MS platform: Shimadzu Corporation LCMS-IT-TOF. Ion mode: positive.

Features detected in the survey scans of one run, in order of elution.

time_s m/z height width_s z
845 100.524 8.6e4 25 -
845 140.068 4.0e4 19 -
846 129.053 1.3e5 7 -
846 181.013 1.2e5 11 -
847 113.017 1.8e5 4 -
847 74.057 1.4e5 11 -
847 102.178 3.3e4 14 -
848 133.032 1.1e5 20 -
848 170.045 3.3e4 7 -
849 136.047 1.8e5 18 -
850 182.986 1.1e5 5 -
850 91.503 7.1e4 9 -
850 184.984 6.3e4 6 -
850 149.021 5.1e4 17 -
851 141.984 6.7e4 6 -
852 90.005 4.9e4 22 -
852 83.681 2.0e4 4 -
853 99.006 1.6e5 19 -
853 167.012 1.1e5 9 -
853 82.018 8.8e4 6 -
853 194.081 3.8e4 23 -
853 161.082 3.3e4 5 -
854 139.016 1.4e5 5 -
855 158.153 2.1e5 3 -
856 184.990 4.3e4 8 -
856 64.017 4.0e4 7 -
856 110.407 2.3e4 97 -
858 146.078 1.6e5 6 -
858 182.990 1.3e5 10 -
858 156.117 3.6e4 15 -
859 101.901 1.6e5 5 -
859 122.800 2.3e4 24 -
861 199.179 2.3e4 7 -
862 73.528 1.3e5 9 -
862 197.568 1.0e5 8 -
862 140.062 4.8e4 9 -
862 111.771 3.3e4 143 -
863 82.922 1.9e5 9 -
863 185.110 3.3e4 13 -
863 61.186 1.7e4 7 -
